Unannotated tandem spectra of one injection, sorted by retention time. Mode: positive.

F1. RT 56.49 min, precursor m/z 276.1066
m/z (Th) | I
99.015 | 1000
230.999 | 616
135.045 | 356
220.032 | 144
97.109 | 127
176.013 | 79
198.086 | 68
259.052 | 68
123.105 | 60
67.974 | 55
125.041 | 55
194.139 | 52
104.937 | 48
114.985 | 46
56.923 | 43
258.269 | 42
219.245 | 40
142.065 | 40
172.211 | 39
221.117 | 39
152.114 | 38
54.965 | 37

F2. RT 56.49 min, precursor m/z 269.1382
m/z (Th) | I
228.061 | 1000
99.038 | 957
99.985 | 554
54.936 | 358
200.102 | 224
56.956 | 148
218.022 | 115
55.961 | 114
71.041 | 97
158.139 | 96
209.955 | 78
80.906 | 66
69.072 | 61
133.940 | 58
252.171 | 50
112.028 | 42
86.107 | 42
125.016 | 41
214.127 | 30
245.882 | 29
114.144 | 26
142.144 | 25

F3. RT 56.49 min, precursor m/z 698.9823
m/z (Th) | I
239.077 | 1000
221.094 | 724
225.049 | 704
295.047 | 604
635.066 | 490
240.096 | 453
299.950 | 393
226.115 | 331
222.035 | 295
368.973 | 287
166.969 | 283
148.949 | 277
299.130 | 256
370.126 | 250
296.204 | 236
298.796 | 221
313.012 | 185
295.863 | 181
369.343 | 163
524.878 | 147
532.690 | 131
227.047 | 111

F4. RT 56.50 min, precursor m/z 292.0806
m/z (Th) | I
222.047 | 1000
56.988 | 859
274.158 | 718
149.002 | 544
141.056 | 537
177.057 | 377
244.273 | 368
264.313 | 307
166.045 | 301
246.188 | 297
57.945 | 283
247.070 | 270
218.015 | 264
250.090 | 250
232.231 | 235
219.882 | 211
257.208 | 205
58.924 | 200
44.938 | 198
119.130 | 193
190.175 | 183
89.006 | 174

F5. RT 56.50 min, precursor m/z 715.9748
m/z (Th) | I
510.913 | 1000
426.834 | 851
384.780 | 691
468.851 | 642
579.010 | 555
606.013 | 465
542.822 | 450
514.825 | 424
441.780 | 390
483.940 | 344
356.816 | 323
591.945 | 266
399.665 | 235
564.900 | 211
398.756 | 121
400.752 | 111
516.005 | 101
537.877 | 101
400.114 | 100
564.022 | 99
496.093 | 97
521.720 | 96

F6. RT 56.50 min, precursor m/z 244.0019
m/z (Th) | I
83.049 | 1000
54.970 | 807
72.916 | 272
216.026 | 67
159.947 | 51
186.043 | 28
114.083 | 26
129.948 | 25
197.986 | 25
226.237 | 22
188.199 | 21

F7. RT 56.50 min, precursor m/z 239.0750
m/z (Th) | I
91.049 | 1000
73.056 | 797
44.929 | 752
220.928 | 670
221.246 | 641
89.033 | 641
105.035 | 622
57.043 | 298
210.947 | 254
95.059 | 238
123.030 | 225
133.016 | 182
71.080 | 161
59.004 | 149
81.012 | 149
197.118 | 136
148.969 | 133
163.068 | 132
111.142 | 130
164.912 | 114
109.015 | 110
125.017 | 109

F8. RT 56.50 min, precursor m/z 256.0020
m/z (Th) | I
154.022 | 1000
87.938 | 998
199.063 | 904
57.027 | 663
94.940 | 569
88.987 | 550
211.197 | 540
185.857 | 514
119.005 | 482
66.934 | 455
129.917 | 443
220.074 | 436
142.097 | 429
69.960 | 396
113.989 | 339
210.815 | 333
83.079 | 323
128.974 | 310
95.985 | 284
210.128 | 274
127.905 | 272
70.938 | 271

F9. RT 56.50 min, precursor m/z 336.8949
m/z (Th) | I
309.084 | 1000
202.050 | 984
123.057 | 938
171.064 | 725
87.043 | 687
102.126 | 627
81.064 | 578
143.036 | 505
258.123 | 383
57.992 | 375
142.126 | 367
133.080 | 363
57.007 | 359
83.988 | 352
221.087 | 347
95.049 | 305
59.017 | 294
144.968 | 274
277.058 | 237
291.239 | 227
184.162 | 219
319.011 | 210

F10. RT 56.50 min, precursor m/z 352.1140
m/z (Th) | I
99.032 | 1000
229.043 | 331
228.074 | 119
54.960 | 71
193.772 | 53
285.189 | 40
210.984 | 36
101.112 | 34
123.142 | 29
81.113 | 27
282.233 | 25
201.159 | 24
102.069 | 23

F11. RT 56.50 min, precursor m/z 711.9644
m/z (Th) | I
577.867 | 1000
509.844 | 768
425.698 | 709
541.918 | 695
605.085 | 688
383.951 | 565
513.997 | 485
590.957 | 475
355.824 | 463
482.745 | 387
440.823 | 341
467.843 | 303
426.174 | 269
399.118 | 189
399.962 | 177
520.868 | 173
513.564 | 158
398.723 | 156
514.855 | 145
578.318 | 137
397.917 | 135
493.570 | 115

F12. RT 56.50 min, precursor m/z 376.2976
m/z (Th) | I
99.106 | 1000
170.972 | 594
184.099 | 522
251.275 | 459
316.086 | 371
316.866 | 352
359.389 | 339
141.948 | 328
284.006 | 307
311.977 | 280
317.308 | 275
59.894 | 257
341.049 | 254
325.727 | 251
255.227 | 250
201.073 | 250
81.013 | 248
310.106 | 242
173.070 | 241
90.871 | 241
216.978 | 218
243.099 | 218

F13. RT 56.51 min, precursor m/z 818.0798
m/z (Th) | I
184.082 | 1000
552.969 | 460
242.940 | 266
594.781 | 247
457.912 | 239
426.432 | 224
510.914 | 223
510.450 | 209
442.259 | 185
498.882 | 184
426.913 | 181
495.693 | 172
266.007 | 171
394.065 | 166
574.770 | 161
368.292 | 154
584.878 | 151
635.608 | 145
562.764 | 142
782.551 | 132
589.235 | 131
394.752 | 130

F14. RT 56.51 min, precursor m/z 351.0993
m/z (Th) | I
228.005 | 1000
101.045 | 141
102.136 | 94
202.226 | 70
200.046 | 54
123.106 | 50
246.108 | 46
184.070 | 46
210.145 | 37
81.000 | 28
226.901 | 26
245.157 | 25
57.022 | 23
164.056 | 22
193.141 | 22

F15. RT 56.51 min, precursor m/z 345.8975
m/z (Th) | I
90.925 | 1000
98.957 | 991
81.004 | 509
102.057 | 334
202.169 | 264
201.789 | 239
84.059 | 234
149.097 | 234
86.992 | 230
144.982 | 226
282.987 | 169
209.074 | 167
110.914 | 164
285.237 | 161
257.207 | 151
154.956 | 147
328.208 | 136
285.961 | 134
208.059 | 133
166.161 | 132
294.170 | 132
329.146 | 130

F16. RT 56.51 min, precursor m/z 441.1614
m/z (Th) | I
99.005 | 1000
352.136 | 364
202.079 | 55
181.126 | 42
102.109 | 40
315.155 | 39
370.896 | 33
406.197 | 32
153.043 | 25
123.109 | 24
406.773 | 22
416.199 | 20

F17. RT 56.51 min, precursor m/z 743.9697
m/z (Th) | I
538.831 | 1000
620.943 | 573
455.060 | 546
412.730 | 461
184.051 | 447
512.002 | 312
496.856 | 300
539.314 | 233
469.777 | 232
384.766 | 230
355.134 | 222
428.934 | 170
578.787 | 164
285.144 | 140
427.881 | 133
468.882 | 129
523.495 | 128
525.990 | 122
620.468 | 105
427.509 | 101
664.426 | 97
383.192 | 87

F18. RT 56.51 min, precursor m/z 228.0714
m/z (Th) | I
54.953 | 1000
55.957 | 533
200.117 | 474
84.047 | 328
83.053 | 305
218.118 | 283
72.965 | 201
56.972 | 199
60.007 | 168
95.001 | 149
144.055 | 121
88.092 | 120
167.984 | 91
171.994 | 86
70.996 | 80
181.963 | 77
74.011 | 71
210.083 | 71
85.994 | 61
146.009 | 57
123.028 | 46
67.065 | 46

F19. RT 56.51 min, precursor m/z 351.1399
m/z (Th) | I
228.107 | 1000
101.074 | 165
123.143 | 93
193.155 | 85
202.027 | 75
210.094 | 70
143.039 | 65
246.067 | 63
324.046 | 59
200.051 | 51
81.065 | 44
309.077 | 40
234.175 | 39
58.048 | 37
284.053 | 36
56.997 | 36
285.144 | 35
183.968 | 34
84.097 | 32
164.133 | 32
227.168 | 28
109.050 | 26

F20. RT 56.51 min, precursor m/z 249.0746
m/z (Th) | I
193.133 | 1000
161.027 | 880
56.965 | 589
118.108 | 491
58.952 | 392
231.206 | 309
95.076 | 269
133.039 | 244
137.124 | 202
109.141 | 179
189.139 | 167
160.110 | 160
135.102 | 159
121.074 | 142
147.135 | 140
104.962 | 122
96.994 | 112
83.050 | 103
119.053 | 97
148.980 | 93
203.094 | 78
123.048 | 78

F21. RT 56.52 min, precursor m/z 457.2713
m/z (Th) | I
102.077 | 1000
439.324 | 638
284.869 | 608
227.125 | 504
247.220 | 425
424.687 | 413
397.255 | 397
56.971 | 382
81.008 | 379
329.205 | 364
273.014 | 347
123.100 | 345
196.893 | 322
384.233 | 322
335.327 | 304
183.835 | 290
362.211 | 286
327.935 | 281
84.968 | 278
250.860 | 267
414.748 | 264
395.397 | 257

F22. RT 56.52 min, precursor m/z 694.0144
m/z (Th) | I
552.022 | 1000
584.005 | 593
467.871 | 476
509.898 | 381
426.747 | 346
425.814 | 298
634.062 | 278
468.983 | 219
524.837 | 215
398.907 | 194
468.378 | 155
427.303 | 141
509.553 | 139
482.736 | 132
556.520 | 117
584.741 | 109
547.366 | 106
441.811 | 101
450.205 | 100
481.680 | 99
404.940 | 96
551.137 | 93

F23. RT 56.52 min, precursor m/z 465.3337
m/z (Th) | I
89.031 | 1000
123.167 | 475
177.162 | 401
184.012 | 380
56.992 | 339
397.403 | 336
452.845 | 323
167.117 | 291
155.009 | 282
87.078 | 278
202.153 | 261
221.071 | 223
362.937 | 222
81.079 | 214
428.207 | 205
132.872 | 189
399.200 | 175
83.017 | 174
350.777 | 171
259.269 | 166
180.031 | 160
405.039 | 158

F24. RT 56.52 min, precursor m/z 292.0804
m/z (Th) | I
101.111 | 1000
123.047 | 376
148.967 | 157
56.900 | 96
58.987 | 94
202.051 | 87
197.047 | 60
236.945 | 59
275.037 | 59
94.927 | 51
111.069 | 50
257.176 | 43
141.140 | 41
208.997 | 39
193.032 | 39
125.042 | 36
218.968 | 34
170.937 | 33
247.249 | 32
222.935 | 31
152.970 | 30
177.072 | 29

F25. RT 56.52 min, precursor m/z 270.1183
m/z (Th) | I
227.994 | 1000
98.945 | 810
99.964 | 500
54.902 | 326
200.134 | 300
218.026 | 150
158.142 | 128
56.930 | 114
71.091 | 107
69.071 | 54
245.940 | 50
55.958 | 49
210.139 | 46
97.041 | 45
82.938 | 45
94.995 | 35
121.116 | 34
124.166 | 32
69.908 | 31
133.917 | 28
181.948 | 26
125.050 | 25

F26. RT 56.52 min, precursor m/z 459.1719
m/z (Th) | I
226.013 | 1000
225.021 | 950
299.845 | 793
240.032 | 757
166.957 | 711
299.024 | 690
296.131 | 553
239.191 | 510
149.049 | 498
90.993 | 456
168.006 | 432
221.197 | 373
222.039 | 320
295.113 | 312
220.868 | 259
334.710 | 225
123.158 | 200
226.943 | 182
150.078 | 172
312.997 | 159
159.092 | 152
92.086 | 148

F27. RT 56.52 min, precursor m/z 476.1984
m/z (Th) | I
202.139 | 1000
372.127 | 502
102.071 | 494
284.208 | 490
148.956 | 396
298.097 | 385
312.989 | 308
227.009 | 292
142.118 | 286
301.039 | 282
240.093 | 268
384.834 | 252
284.787 | 245
81.007 | 237
334.996 | 229
221.979 | 222
369.988 | 214
241.004 | 213
412.214 | 200
167.035 | 197
144.993 | 182
221.033 | 175

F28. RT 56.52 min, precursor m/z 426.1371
m/z (Th) | I
101.118 | 1000
270.955 | 696
202.133 | 544
355.993 | 440
355.669 | 405
84.946 | 291
229.192 | 263
110.973 | 258
383.697 | 245
115.072 | 222
69.030 | 173
268.291 | 169
326.891 | 149
384.157 | 145
56.941 | 143
133.117 | 140
326.074 | 136
351.228 | 132
284.015 | 131
148.957 | 129
408.334 | 129
385.068 | 129

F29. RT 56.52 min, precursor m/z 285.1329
m/z (Th) | I
99.059 | 1000
141.954 | 775
268.889 | 744
144.076 | 568
84.040 | 495
56.924 | 470
160.909 | 458
143.009 | 401
88.043 | 351
243.051 | 344
125.008 | 315
270.888 | 269
69.040 | 264
85.104 | 255
123.160 | 233
89.106 | 229
62.982 | 228
145.017 | 223
225.151 | 211
95.025 | 208
109.085 | 190
70.985 | 155

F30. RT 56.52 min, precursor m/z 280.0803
m/z (Th) | I
149.966 | 1000
149.005 | 936
56.939 | 166
87.063 | 117
101.103 | 83
57.962 | 61
59.034 | 51
95.075 | 50
88.063 | 43
220.958 | 41
177.885 | 41
105.038 | 40
89.099 | 27
263.113 | 26
59.952 | 25
119.045 | 24
117.868 | 24
206.939 | 23
192.172 | 22

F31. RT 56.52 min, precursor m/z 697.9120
m/z (Th) | I
239.099 | 1000
224.962 | 735
369.149 | 521
299.064 | 521
221.106 | 463
295.038 | 463
149.018 | 260
166.953 | 229
281.124 | 91
72.952 | 88
312.957 | 86
634.142 | 61
355.039 | 59
555.966 | 56
91.013 | 50
227.080 | 48
633.841 | 40
459.971 | 40
387.075 | 38
271.136 | 31
298.689 | 31
407.421 | 31

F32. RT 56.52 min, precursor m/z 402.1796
m/z (Th) | I
102.025 | 1000
123.130 | 833
202.181 | 784
228.041 | 709
284.045 | 589
227.095 | 520
334.690 | 395
226.060 | 378
80.947 | 373
184.041 | 353
225.022 | 348
143.072 | 320
224.035 | 319
301.924 | 308
149.001 | 297
298.111 | 283
56.991 | 267
173.127 | 250
193.136 | 245
387.049 | 244
297.050 | 230
241.102 | 228

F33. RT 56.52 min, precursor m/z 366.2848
m/z (Th) | I
56.962 | 1000
101.090 | 882
58.933 | 490
88.049 | 337
157.131 | 271
201.860 | 252
123.138 | 248
115.123 | 241
143.048 | 204
324.154 | 191
81.043 | 188
348.190 | 161
97.035 | 147
214.958 | 135
242.247 | 118
175.056 | 113
157.885 | 107
347.407 | 106
203.110 | 103
238.058 | 99
227.796 | 94
306.307 | 94

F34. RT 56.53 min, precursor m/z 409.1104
m/z (Th) | I
271.072 | 1000
229.016 | 758
352.666 | 167
402.267 | 136
91.056 | 121
367.286 | 119
349.034 | 117
121.041 | 99
102.033 | 91
321.253 | 82
123.149 | 82
381.183 | 76
353.372 | 74
146.949 | 70
308.797 | 68
327.327 | 65
150.909 | 63
211.035 | 61
366.685 | 60
201.781 | 59
245.194 | 59
336.234 | 57

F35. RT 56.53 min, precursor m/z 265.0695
m/z (Th) | I
56.948 | 1000
177.188 | 799
123.153 | 554
59.036 | 515
83.024 | 501
109.122 | 460
148.982 | 457
191.041 | 440
247.010 | 354
69.064 | 331
145.117 | 306
162.962 | 298
135.053 | 290
121.025 | 280
97.034 | 269
179.075 | 244
94.908 | 241
205.086 | 235
219.150 | 232
54.955 | 227
140.983 | 222
229.170 | 214

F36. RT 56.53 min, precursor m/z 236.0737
m/z (Th) | I
56.955 | 1000
58.915 | 963
95.082 | 775
135.105 | 763
81.113 | 586
145.087 | 519
111.142 | 458
149.138 | 444
179.149 | 394
219.217 | 389
181.172 | 386
123.110 | 382
219.962 | 327
161.103 | 325
85.031 | 308
177.170 | 296
159.110 | 291
83.001 | 289
180.076 | 282
191.026 | 275
42.930 | 266
155.013 | 264

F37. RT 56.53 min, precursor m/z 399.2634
m/z (Th) | I
199.106 | 1000
56.965 | 977
129.099 | 902
101.037 | 773
111.060 | 750
70.969 | 615
83.040 | 521
85.115 | 463
54.919 | 439
299.229 | 439
201.995 | 388
142.998 | 323
146.984 | 220
123.108 | 200
184.132 | 180
334.840 | 146
59.002 | 135
98.853 | 107
102.133 | 106
213.047 | 104
317.825 | 98
302.153 | 96

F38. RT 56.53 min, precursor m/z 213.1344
m/z (Th) | I
185.072 | 1000
99.107 | 694
68.965 | 532
141.135 | 522
56.958 | 499
54.945 | 466
157.097 | 318
156.091 | 313
126.083 | 296
111.110 | 251
95.116 | 219
97.066 | 199
171.132 | 181
125.111 | 169
83.064 | 165
72.970 | 159
139.159 | 150
121.156 | 133
66.976 | 122
135.032 | 120
127.121 | 120
81.065 | 118

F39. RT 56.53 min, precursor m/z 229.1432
m/z (Th) | I
100.109 | 1000
69.011 | 173
114.053 | 91
115.048 | 88
88.076 | 72
54.963 | 64
83.054 | 49
57.026 | 43
151.054 | 36
95.075 | 36
201.060 | 26
123.045 | 24
70.973 | 23
97.027 | 22
142.013 | 21
67.005 | 21
183.204 | 20

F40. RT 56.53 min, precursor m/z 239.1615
m/z (Th) | I
221.065 | 1000
91.031 | 696
72.975 | 370
105.058 | 292
89.010 | 234
56.967 | 210
133.057 | 149
123.000 | 136
95.061 | 119
81.043 | 93
109.098 | 92
58.986 | 77
149.001 | 75
68.977 | 66
162.869 | 62
222.143 | 58
179.073 | 55
83.030 | 52
210.850 | 51
96.987 | 50
141.079 | 49
54.993 | 48

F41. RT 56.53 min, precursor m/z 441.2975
m/z (Th) | I
99.042 | 1000
352.170 | 354
102.108 | 79
123.015 | 72
202.148 | 38
315.123 | 37
184.199 | 32
193.145 | 28
81.077 | 23
152.884 | 21
285.070 | 20

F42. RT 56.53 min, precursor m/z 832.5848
m/z (Th) | I
649.592 | 1000
184.020 | 821
773.510 | 253
355.231 | 198
146.922 | 152
299.040 | 132
627.554 | 121
341.377 | 51
239.059 | 47
148.999 | 47
221.145 | 40
72.896 | 40
649.167 | 34
354.860 | 32
414.954 | 30
648.357 | 29
359.424 | 26
358.978 | 24
469.142 | 22

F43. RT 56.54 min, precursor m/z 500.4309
m/z (Th) | I
74.018 | 1000
203.214 | 105
117.065 | 95
59.008 | 76
254.714 | 72
102.084 | 63
185.151 | 61
411.469 | 58
202.837 | 50
285.284 | 49
200.799 | 45
442.313 | 44
429.096 | 41
134.026 | 34
476.385 | 33
55.983 | 32
347.042 | 31
306.277 | 31
210.043 | 27
441.216 | 27
456.351 | 26
330.380 | 24

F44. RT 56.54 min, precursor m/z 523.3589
m/z (Th) | I
184.058 | 1000
185.065 | 252
105.101 | 187
505.294 | 83
505.665 | 79
340.264 | 41
86.005 | 41
201.987 | 32
419.895 | 29
435.222 | 23
378.317 | 22
186.100 | 21
60.072 | 20

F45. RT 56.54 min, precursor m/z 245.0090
m/z (Th) | I
83.076 | 1000
54.979 | 897
72.981 | 278
159.973 | 223
216.033 | 174
140.982 | 65
129.894 | 64
157.851 | 63
112.044 | 62
170.053 | 50
226.197 | 49
197.979 | 44
84.936 | 36
58.003 | 34
153.036 | 32
209.151 | 31
162.048 | 31
56.999 | 29
102.974 | 28
95.096 | 28
67.009 | 28
179.997 | 27

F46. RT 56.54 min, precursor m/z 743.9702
m/z (Th) | I
184.107 | 1000
512.833 | 203
622.127 | 176
455.948 | 173
496.818 | 143
621.635 | 136
551.331 | 108
540.163 | 100
352.389 | 89
613.646 | 87
608.747 | 86
497.589 | 85
702.822 | 82
413.801 | 80
509.011 | 79
311.351 | 73
412.664 | 72
511.818 | 70
185.123 | 67
580.078 | 59
206.143 | 58
454.920 | 58

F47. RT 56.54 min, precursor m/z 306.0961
m/z (Th) | I
99.027 | 1000
73.002 | 154
165.164 | 116
217.922 | 99
163.966 | 92
113.031 | 81
288.149 | 77
142.976 | 65
144.148 | 62
194.094 | 61
165.905 | 56
236.135 | 50
82.975 | 49
170.916 | 49
69.002 | 48
271.209 | 44
144.968 | 44
289.110 | 41
83.976 | 40
264.280 | 38
245.890 | 36
112.121 | 34

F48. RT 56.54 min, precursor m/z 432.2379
m/z (Th) | I
119.109 | 1000
135.039 | 663
361.907 | 270
99.042 | 250
346.050 | 250
73.064 | 236
124.162 | 178
313.354 | 171
202.037 | 167
313.040 | 156
362.220 | 142
359.953 | 129
284.773 | 114
102.049 | 113
82.997 | 107
102.957 | 107
386.211 | 104
69.023 | 103
243.201 | 98
227.006 | 95
91.019 | 94
360.759 | 93

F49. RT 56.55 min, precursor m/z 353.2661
m/z (Th) | I
99.027 | 1000
230.057 | 871
57.010 | 474
317.282 | 331
100.062 | 299
69.068 | 235
111.152 | 234
202.079 | 221
83.027 | 191
85.091 | 165
135.075 | 160
335.209 | 148
95.054 | 140
122.945 | 114
163.187 | 110
282.949 | 108
102.110 | 81
294.206 | 80
187.010 | 79
149.139 | 78
84.004 | 76
179.050 | 75

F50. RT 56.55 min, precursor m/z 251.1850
m/z (Th) | I
235.128 | 1000
56.968 | 565
196.080 | 503
150.057 | 290
148.877 | 265
101.074 | 263
59.907 | 192
135.068 | 167
140.094 | 145
229.222 | 142
224.074 | 137
163.111 | 114
152.129 | 113
208.173 | 108
216.033 | 103
160.020 | 99
98.943 | 96
69.071 | 79
206.131 | 76
86.934 | 76
191.017 | 70
174.834 | 65

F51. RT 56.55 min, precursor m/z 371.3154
m/z (Th) | I
286.956 | 1000
91.027 | 764
73.014 | 578
357.090 | 512
285.074 | 472
129.071 | 370
270.862 | 223
75.042 | 183
129.964 | 176
168.996 | 169
101.090 | 167
355.185 | 165
286.060 | 164
92.996 | 145
110.899 | 137
166.902 | 128
151.091 | 121
187.069 | 114
302.951 | 105
91.946 | 102
300.977 | 99
148.993 | 98

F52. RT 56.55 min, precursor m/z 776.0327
m/z (Th) | I
510.951 | 1000
426.799 | 515
605.981 | 487
542.745 | 388
579.028 | 387
469.107 | 386
514.853 | 345
441.896 | 328
483.784 | 306
543.092 | 257
716.203 | 229
527.055 | 194
184.084 | 192
592.014 | 190
356.846 | 178
552.716 | 175
385.081 | 156
715.866 | 147
401.070 | 138
221.014 | 136
508.089 | 132
468.558 | 128

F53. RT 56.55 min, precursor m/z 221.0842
m/z (Th) | I
149.008 | 1000
73.005 | 261
91.059 | 256
93.099 | 161
75.052 | 130
176.996 | 84
209.095 | 74
107.087 | 46
73.975 | 42
121.110 | 40
56.937 | 40
123.070 | 38
92.077 | 32
44.912 | 28
94.945 | 26
125.011 | 22
59.026 | 21
81.041 | 21

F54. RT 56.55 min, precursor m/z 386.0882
m/z (Th) | I
225.056 | 1000
226.019 | 962
240.004 | 503
239.087 | 413
222.034 | 384
221.014 | 303
149.048 | 276
219.030 | 261
299.990 | 257
72.960 | 218
244.925 | 207
167.023 | 188
91.069 | 184
357.830 | 179
296.066 | 177
74.078 | 138
299.038 | 133
227.034 | 123
150.027 | 122
262.960 | 117
263.309 | 104
167.974 | 100

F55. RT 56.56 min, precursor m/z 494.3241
m/z (Th) | I
184.018 | 1000
104.129 | 692
476.274 | 100
86.042 | 54
123.154 | 51
202.077 | 47
460.865 | 36
448.653 | 36
335.044 | 34
450.270 | 34
81.040 | 33
285.140 | 30
311.014 | 29
89.094 | 28
203.990 | 28
179.125 | 28
203.034 | 26
306.998 | 26
312.859 | 26
193.003 | 25
56.922 | 24
429.410 | 23

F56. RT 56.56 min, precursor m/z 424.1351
m/z (Th) | I
99.027 | 1000
57.034 | 114
202.129 | 104
123.123 | 98
351.952 | 88
243.005 | 78
54.989 | 64
73.062 | 56
313.682 | 55
89.079 | 45
384.654 | 45
415.343 | 45
233.229 | 45
285.857 | 43
171.046 | 42
89.976 | 42
175.089 | 38
357.958 | 37
298.010 | 36
136.009 | 34
226.927 | 34
141.980 | 34

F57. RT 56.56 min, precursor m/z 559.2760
m/z (Th) | I
132.930 | 1000
526.940 | 45
212.132 | 41
313.844 | 40
334.780 | 34
369.452 | 33
313.107 | 30
234.109 | 26
336.681 | 24
326.338 | 23
404.691 | 23
541.141 | 21
441.739 | 21
282.307 | 21
369.079 | 20

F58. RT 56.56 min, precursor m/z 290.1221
m/z (Th) | I
242.170 | 1000
99.067 | 392
271.943 | 306
109.003 | 266
121.902 | 197
71.096 | 191
80.973 | 187
85.984 | 179
134.926 | 148
245.027 | 141
55.980 | 140
138.083 | 137
272.919 | 136
73.923 | 130
137.047 | 124
230.057 | 116
84.065 | 109
171.984 | 108
208.017 | 101
106.126 | 98
130.163 | 95
230.872 | 94

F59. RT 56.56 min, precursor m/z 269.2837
m/z (Th) | I
99.048 | 1000
54.950 | 250
57.026 | 79
69.031 | 77
95.100 | 51
83.098 | 49
81.029 | 46
97.093 | 45
125.023 | 36
212.082 | 31
71.093 | 30
135.083 | 26
153.180 | 25
85.094 | 23
123.153 | 21

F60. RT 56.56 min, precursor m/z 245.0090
m/z (Th) | I
115.056 | 1000
69.028 | 454
161.957 | 309
54.936 | 163
217.880 | 150
73.021 | 89
112.124 | 83
99.039 | 77
159.993 | 74
83.091 | 72
86.064 | 71
131.957 | 67
101.037 | 66
172.009 | 59
163.054 | 57
110.955 | 56
218.210 | 53
133.983 | 51
236.001 | 51
119.066 | 50
146.037 | 48
114.084 | 45

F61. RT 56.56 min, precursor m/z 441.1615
m/z (Th) | I
98.998 | 1000
100.091 | 287
352.959 | 136
58.973 | 130
83.918 | 125
399.454 | 111
388.934 | 95
376.073 | 86
345.268 | 82
372.077 | 77
225.905 | 73
382.147 | 72
424.261 | 68
285.123 | 65
425.278 | 60
215.907 | 60
202.244 | 58
351.907 | 58
353.261 | 57
284.250 | 57
352.238 | 51
123.025 | 51

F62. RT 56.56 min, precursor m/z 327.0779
m/z (Th) | I
239.109 | 1000
221.053 | 907
225.070 | 413
98.966 | 213
91.042 | 106
56.926 | 66
73.000 | 62
251.983 | 55
233.130 | 53
227.067 | 44
153.048 | 42
233.838 | 38
90.010 | 37
85.062 | 36
175.039 | 33
239.755 | 32
187.002 | 31
161.117 | 28
172.121 | 27
85.868 | 25
83.118 | 24
251.186 | 24

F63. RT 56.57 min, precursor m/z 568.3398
m/z (Th) | I
183.983 | 1000
104.034 | 677
550.174 | 445
166.149 | 269
550.565 | 229
499.331 | 228
450.245 | 215
509.440 | 203
80.949 | 187
547.296 | 168
86.027 | 153
178.163 | 148
270.281 | 148
551.572 | 147
387.197 | 140
406.941 | 137
369.900 | 129
468.838 | 122
122.960 | 121
358.882 | 105
423.259 | 105
254.854 | 104

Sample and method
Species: Homo sapiens
Instrument: Orbitrap Eclipse
This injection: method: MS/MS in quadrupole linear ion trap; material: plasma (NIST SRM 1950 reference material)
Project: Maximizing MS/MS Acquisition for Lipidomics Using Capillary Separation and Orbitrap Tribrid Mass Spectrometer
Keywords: lipidomics, nanoLC, tribrid instrument
